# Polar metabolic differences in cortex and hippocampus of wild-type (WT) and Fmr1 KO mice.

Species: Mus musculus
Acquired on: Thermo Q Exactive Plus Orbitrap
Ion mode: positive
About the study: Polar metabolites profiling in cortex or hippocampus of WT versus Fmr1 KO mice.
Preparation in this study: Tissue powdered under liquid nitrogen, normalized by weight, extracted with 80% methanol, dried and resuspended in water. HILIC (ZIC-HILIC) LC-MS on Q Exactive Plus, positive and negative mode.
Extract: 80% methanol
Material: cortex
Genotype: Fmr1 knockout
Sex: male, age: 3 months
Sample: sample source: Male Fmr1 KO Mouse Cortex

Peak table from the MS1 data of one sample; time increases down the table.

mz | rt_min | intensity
742.730 | 11.71 | 1.4e5
406.145 | 11.73 | 2.7e5
362.985 | 11.73 | 1.7e5
934.997 | 11.73 | 1.2e5
672.575 | 11.76 | 3.5e5
322.993 | 11.76 | 2.9e5
696.216 | 11.76 | 2.4e5
840.649 | 11.76 | 2.1e5
655.440 | 11.76 | 1.4e5
340.019 | 11.78 | 3.8e5
340.063 | 11.78 | 1.8e5
344.975 | 11.78 | 1.8e5
884.471 | 11.81 | 3.1e5
884.946 | 11.81 | 2.9e5
884.421 | 11.86 | 1.9e5
821.922 | 11.86 | 1.5e5
189.135 | 11.88 | 1.9e5
933.054 | 11.88 | 1.6e5
693.936 | 11.88 | 1.6e5
98.097 | 11.88 | 1.3e5
306.075 | 11.88 | 1.2e5
183.110 | 11.88 | 8.8e4
111.044 | 11.88 | 7.4e4
884.524 | 11.93 | 3.2e5
989.114 | 11.93 | 9.4e4
90.055 | 11.95 | 1.1e5
310.087 | 11.98 | 9.2e4
765.275 | 12.00 | 1.8e5
146.980 | 12.00 | 1.1e5
545.981 | 12.00 | 1.0e5
545.966 | 12.03 | 1.6e5
152.057 | 12.03 | 1.3e5
148.060 | 12.03 | 1.2e5
250.038 | 12.05 | 2.0e5
840.449 | 12.05 | 1.7e5
693.781 | 12.05 | 1.3e5
924.707 | 12.05 | 1.2e5
742.494 | 12.05 | 8.2e4
693.593 | 12.07 | 2.2e5
672.667 | 12.07 | 1.7e5
405.009 | 12.07 | 1.7e5
987.585 | 12.10 | 1.1e5
215.154 | 12.12 | 2.8e5
840.300 | 12.12 | 1.0e5
765.377 | 12.15 | 1.4e5
190.107 | 12.15 | 1.2e5
171.138 | 12.15 | 6.8e4
144.138 | 12.15 | 6.8e4
988.231 | 12.17 | 1.2e5
934.164 | 12.20 | 2.3e5
487.213 | 12.20 | 7.9e4
286.958 | 12.22 | 6.2e4
933.997 | 12.24 | 6.3e5
932.997 | 12.24 | 1.4e5
164.930 | 12.24 | 8.2e4
901.892 | 12.24 | 7.9e4
176.961 | 12.24 | 7.0e4
325.160 | 12.27 | 3.2e5
142.948 | 12.27 | 1.3e5
128.954 | 12.27 | 1.0e5
775.896 | 12.27 | 9.3e4
203.007 | 12.27 | 7.6e4
132.089 | 12.27 | 6.6e4
330.073 | 12.29 | 2.5e5
765.170 | 12.29 | 1.7e5
765.344 | 12.29 | 1.5e5
89.060 | 12.32 | 8.2e4
220.925 | 12.37 | 1.0e5
137.060 | 12.39 | 1.9e5
932.607 | 12.41 | 1.1e5
987.817 | 12.41 | 1.0e5
821.959 | 12.41 | 1.0e5
96.045 | 12.41 | 7.8e4
124.087 | 12.41 | 6.0e4
739.798 | 12.44 | 2.0e5
932.887 | 12.44 | 1.8e5
987.877 | 12.44 | 1.2e5
157.170 | 12.46 | 2.5e5
117.102 | 12.46 | 7.2e4
739.931 | 12.49 | 1.1e5
101.060 | 12.49 | 8.8e4
116.107 | 12.49 | 7.4e4
154.086 | 12.49 | 7.4e4
232.165 | 12.51 | 5.5e5
988.937 | 12.51 | 3.8e5
932.663 | 12.51 | 3.1e5
218.186 | 12.54 | 5.4e5
884.997 | 12.54 | 2.4e5
765.239 | 12.54 | 1.8e5
210.109 | 12.54 | 1.4e5
200.139 | 12.54 | 9.0e4
95.086 | 12.54 | 8.4e4
171.100 | 12.54 | 7.9e4
137.046 | 12.54 | 6.8e4
934.109 | 12.56 | 3.2e5
205.086 | 12.56 | 9.1e4
130.090 | 12.56 | 9.0e4
247.178 | 12.56 | 8.2e4
191.077 | 12.58 | 4.3e5
128.071 | 12.58 | 1.1e5
100.076 | 12.58 | 9.8e4
367.134 | 12.61 | 2.3e5
765.447 | 12.61 | 1.7e5
884.418 | 12.61 | 1.5e5
885.051 | 12.61 | 1.4e5
276.071 | 12.61 | 1.2e5
840.648 | 12.61 | 1.1e5
286.056 | 12.61 | 1.1e5
95.061 | 12.61 | 1.0e5
358.200 | 12.63 | 5.7e5
304.066 | 12.63 | 3.2e5
934.163 | 12.63 | 2.9e5
360.032 | 12.63 | 1.6e5
112.076 | 12.63 | 1.4e5
366.040 | 12.63 | 1.1e5
315.188 | 12.63 | 8.3e4
94.066 | 12.66 | 9.6e4
147.119 | 12.68 | 1.6e5
130.091 | 12.68 | 1.2e5
101.108 | 12.68 | 9.8e4
226.086 | 12.68 | 8.4e4
932.829 | 12.71 | 2.0e5
932.772 | 12.71 | 1.7e5
987.701 | 12.71 | 1.5e5
144.138 | 12.71 | 8.8e4
96.045 | 12.71 | 7.7e4
933.941 | 12.73 | 7.2e5
840.500 | 12.73 | 3.0e5
934.220 | 12.73 | 2.1e5
182.165 | 12.73 | 9.3e4
933.442 | 12.75 | 2.1e5
250.051 | 12.75 | 1.4e5
280.162 | 12.75 | 9.2e4
269.211 | 12.75 | 8.8e4
185.069 | 12.75 | 8.3e4
174.124 | 12.78 | 9.3e4
255.097 | 12.80 | 2.5e5
271.143 | 12.80 | 1.1e5
205.086 | 12.80 | 1.0e5
107.071 | 12.80 | 6.6e4
171.138 | 12.83 | 8.3e4
709.763 | 12.87 | 1.2e5
158.165 | 12.87 | 6.9e4
709.828 | 12.95 | 1.4e5
164.930 | 12.95 | 8.8e4
757.014 | 12.97 | 1.9e5
746.474 | 13.00 | 1.5e5
709.702 | 13.02 | 1.6e5
757.215 | 13.02 | 1.6e5
668.131 | 13.04 | 2.4e5
757.082 | 13.07 | 2.1e5
988.466 | 13.09 | 6.3e5
988.997 | 13.09 | 3.4e5
709.955 | 13.09 | 1.4e5
840.649 | 13.09 | 1.3e5
700.075 | 13.09 | 1.2e5
987.644 | 13.12 | 2.0e5
709.639 | 13.12 | 1.4e5
988.819 | 13.14 | 5.4e5
709.889 | 13.14 | 2.3e5
840.549 | 13.14 | 2.1e5
988.345 | 13.16 | 4.3e5
884.524 | 13.16 | 2.8e5
175.109 | 13.16 | 1.8e5
157.108 | 13.16 | 1.5e5
987.701 | 13.16 | 1.2e5
219.109 | 13.19 | 6.6e5
197.101 | 13.19 | 6.1e5
386.206 | 13.19 | 4.7e5
219.083 | 13.19 | 2.4e5
738.138 | 13.19 | 2.0e5
668.073 | 13.19 | 1.9e5
179.090 | 13.19 | 1.2e5
94.065 | 13.19 | 8.8e4
840.347 | 13.21 | 2.2e5
699.885 | 13.21 | 1.7e5
112.087 | 13.21 | 1.3e5
349.230 | 13.21 | 9.0e4
884.946 | 13.24 | 2.6e5
933.496 | 13.24 | 2.5e5
884.471 | 13.24 | 2.2e5
738.072 | 13.24 | 1.9e5
709.826 | 13.24 | 1.7e5
114.103 | 13.24 | 1.0e5
213.075 | 13.24 | 9.2e4
175.125 | 13.26 | 4.2e5
989.053 | 13.26 | 2.2e5
737.939 | 13.26 | 1.6e5
371.212 | 13.26 | 7.8e4
987.760 | 13.29 | 1.4e5
215.223 | 13.29 | 8.0e4
884.575 | 13.31 | 4.1e5
738.006 | 13.31 | 1.5e5
932.886 | 13.31 | 1.4e5
933.941 | 13.33 | 5.9e5
884.734 | 13.33 | 4.3e5
260.171 | 13.33 | 2.3e5
987.463 | 13.33 | 1.4e5
175.142 | 13.33 | 1.2e5
692.006 | 13.33 | 1.2e5
